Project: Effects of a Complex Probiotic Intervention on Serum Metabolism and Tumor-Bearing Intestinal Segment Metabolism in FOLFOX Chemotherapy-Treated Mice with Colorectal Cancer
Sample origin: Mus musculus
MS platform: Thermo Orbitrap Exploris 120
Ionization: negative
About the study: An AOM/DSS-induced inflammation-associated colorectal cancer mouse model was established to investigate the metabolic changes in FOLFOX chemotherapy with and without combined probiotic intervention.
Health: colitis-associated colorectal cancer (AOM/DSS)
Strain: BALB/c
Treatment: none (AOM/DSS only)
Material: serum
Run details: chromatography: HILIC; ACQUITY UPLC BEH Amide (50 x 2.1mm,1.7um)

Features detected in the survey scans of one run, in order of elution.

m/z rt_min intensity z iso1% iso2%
145.014 0.69 3.4e5 - - -
1012.655 0.69 3.0e5 - - -
447.204 0.69 2.8e5 - - -
228.027 0.70 1.2e6 - - -
116.928 0.70 1.2e6 - - -
185.017 0.70 7.3e5 - - -
247.133 0.70 4.7e5 - - -
230.024 0.70 4.4e5 - - -
425.180 0.70 3.2e5 - - -
473.268 0.70 3.2e5 - - -
856.565 0.70 2.4e5 - - -
179.055 0.70 2.1e5 - - -
151.948 0.70 1.8e5 - - -
225.112 0.71 1.9e6 1 13 -
255.159 0.71 1.3e6 1 22 -
191.072 0.71 1.1e6 - - -
151.061 0.71 6.9e5 - - -
172.957 0.71 6.6e5 - - -
277.073 0.71 6.3e5 - - -
283.067 0.71 6.2e5 - - -
250.967 0.71 4.0e5 - - -
91.040 0.71 3.3e5 - - -
367.284 0.71 3.2e5 - - -
511.302 0.71 2.7e5 - - -
206.012 0.71 2.6e5 - - -
237.006 0.71 2.4e5 - - -
765.457 0.71 2.4e5 - - -
375.253 0.71 2.2e5 - - -
363.251 0.71 2.2e5 - - -
314.983 0.71 2.0e5 - - -
130.087 0.71 1.7e5 - - -
157.123 0.71 1.6e5 - - -
365.180 0.71 1.4e5 - - -
91.055 0.73 1.2e6 - - -
337.235 0.73 2.6e5 - - -
321.137 0.73 2.6e5 - - -
102.019 0.73 2.4e5 - - -
279.053 0.73 1.8e5 - - -
154.036 0.73 1.7e5 - - -
190.035 0.73 1.6e5 - - -
124.971 0.73 1.5e5 - - -
365.267 0.73 1.5e5 - - -
313.092 0.74 1.5e6 1 20 -
135.045 0.74 7.8e5 - - -
180.033 0.74 7.8e5 - - -
751.440 0.74 7.3e5 1 47 -
140.010 0.74 6.8e5 - - -
309.118 0.74 4.3e5 - - -
267.071 0.74 4.3e5 - - -
778.533 0.74 4.0e5 1 52 -
753.454 0.74 3.3e5 1 47 -
420.222 0.74 3.1e5 - - -
792.530 0.74 2.9e5 - - -
147.946 0.74 2.5e5 - - -
97.004 0.74 2.0e5 - - -
172.036 0.74 1.8e5 - - -
183.015 0.74 1.7e5 - - -
188.034 0.74 1.4e5 - - -
315.082 0.75 3.1e5 - - -
217.047 0.75 2.7e5 - - -
860.602 0.75 2.3e5 - - -
389.180 0.75 1.9e5 - - -
765.524 0.76 3.0e5 - - -
281.138 0.76 2.9e5 - - -
537.288 0.76 2.7e5 - - -
355.284 0.76 2.2e5 - - -
249.062 0.76 1.6e5 - - -
103.956 0.76 1.6e5 - - -
858.581 0.76 1.4e5 - - -
184.985 0.77 4.5e5 - - -
834.582 0.77 4.2e5 1 60 -
211.133 0.77 3.8e5 - - -
245.042 0.77 2.3e5 - - -
926.566 0.77 2.0e5 1 62 -
87.029 0.77 1.5e5 - - -
483.271 0.78 5.0e5 1 31 -
117.928 0.78 1.6e5 - - -
383.290 0.78 1.5e5 - - -
93.841 0.78 1.4e5 - - -
970.537 0.78 1.2e5 - - -
133.050 0.78 1.1e5 - - -
218.045 0.79 1.1e6 1 13 -
868.565 0.79 8.4e5 1 57 -
896.598 0.79 6.6e5 1 55 -
870.578 0.79 5.3e5 1 76 -
315.216 0.79 3.6e5 - - -
832.565 0.79 2.3e5 1 69 -
920.597 0.79 1.5e5 - - -
787.538 0.79 1.4e5 - - -
931.562 0.79 1.1e5 1 88 -
347.185 0.79 1.1e5 - - -
904.530 0.79 1.1e5 - - -
156.045 0.79 8.2e4 - - -
255.046 0.80 1.8e6 - - -
287.015 0.80 4.0e5 - - -
137.035 0.80 2.6e5 - - -
149.944 0.80 1.6e5 - - -
253.055 0.80 1.5e5 - - -
271.154 0.80 1.4e5 - - -
313.201 0.80 1.3e5 - - -
899.619 0.80 1.2e5 - - -
930.559 0.80 1.1e5 - - -
972.551 0.80 1.1e5 - - -
254.062 0.80 1.1e5 - - -
591.352 0.80 9.8e4 - - -
134.865 0.80 9.3e4 - - -
119.946 0.80 7.8e4 - - -
169.011 0.81 1.8e6 1 7 -
239.091 0.81 6.8e5 - - -
892.562 0.81 4.0e5 1 53 -
127.001 0.81 3.2e5 - - -
417.138 0.81 3.1e5 - - -
278.051 0.81 2.0e5 - - -
114.936 0.81 1.7e5 - - -
957.581 0.81 1.4e5 - - -
130.059 0.81 1.2e5 - - -
234.962 0.81 8.7e4 - - -
369.227 0.83 9.6e5 1 26 -
353.232 0.83 4.6e5 - - -
187.959 0.83 2.4e5 - - -
954.558 0.83 2.1e5 1 57 -
583.310 0.83 2.0e5 - - -
157.050 0.83 1.8e5 - - -
349.089 0.83 1.1e5 - - -
218.988 0.83 1.1e5 - - -
360.933 0.83 1.0e5 - - -
761.526 0.83 8.7e4 - - -
432.149 0.83 7.8e4 - - -
339.253 0.84 1.1e6 - - -
146.965 0.84 1.1e6 - - -
341.268 0.84 1.1e6 - - -
89.013 0.84 9.3e5 - - -
359.188 0.84 5.4e5 - - -
112.015 0.84 3.7e5 - - -
135.066 0.84 3.1e5 - - -
899.680 0.84 2.9e5 1 51 -
195.087 0.84 2.8e5 - - -
375.181 0.84 2.2e5 - - -
235.045 0.84 2.2e5 - - -
777.455 0.84 2.1e5 - - -
898.613 0.84 1.8e5 - - -
432.222 0.84 1.3e5 - - -
595.492 0.84 1.2e5 - - -
998.569 0.84 1.0e5 - - -
335.151 0.84 9.8e4 - - -
578.376 0.84 9.3e4 - - -
87.045 0.85 1.2e6 - - -
87.012 0.85 9.2e5 - - -
272.992 0.85 3.7e5 - - -
331.190 0.85 3.6e5 - - -
143.071 0.85 2.0e5 - - -
250.056 0.85 1.8e5 - - -
86.987 0.85 1.8e5 - - -
378.175 0.85 1.8e5 - - -
162.939 0.85 1.6e5 - - -
256.049 0.85 1.3e5 - - -
279.082 0.85 1.2e5 - - -
467.372 0.85 1.2e5 - - -
432.975 0.85 1.2e5 - - -
895.582 0.85 1.2e5 - - -
897.666 0.85 1.0e5 - - -
155.020 0.85 9.8e4 - - -
489.356 0.85 9.8e4 - - -
214.978 0.85 9.5e4 - - -
226.995 0.85 9.5e4 - - -
212.980 0.86 1.3e6 - - -
200.128 0.86 1.1e6 1 13 -
228.160 0.86 9.3e5 - - -
171.986 0.86 6.5e5 - - -
244.997 0.86 5.6e5 - - -
174.055 0.86 5.5e5 - - -
325.237 0.86 4.1e5 - - -
345.093 0.86 3.6e5 - - -
329.232 0.86 3.2e5 - - -
300.986 0.86 2.8e5 - - -
307.004 0.86 2.7e5 - - -
320.072 0.86 1.7e5 - - -
144.967 0.86 1.4e5 - - -
784.519 0.86 1.4e5 - - -
344.959 0.86 1.3e5 - - -
465.357 0.86 1.3e5 - - -
229.019 0.86 1.3e5 - - -
285.009 0.86 1.0e5 - - -
853.536 0.86 9.6e4 - - -
808.567 0.86 8.5e4 - - -
907.532 0.86 7.5e4 - - -
164.035 0.86 7.2e4 - - -
240.035 0.87 1.4e6 - - -
257.175 0.87 1.2e6 1 17 -
257.077 0.87 4.7e5 - - -
327.253 0.87 4.0e5 - - -
322.977 0.87 1.9e5 - - -
254.014 0.87 1.8e5 - - -
190.050 0.87 1.4e5 - - -
170.996 0.87 1.2e5 - - -
79.957 0.87 1.1e5 - - -
259.190 0.88 3.2e5 - - -
87.015 0.88 2.4e5 - - -
287.185 0.88 2.1e5 - - -
172.040 0.88 1.9e5 - - -
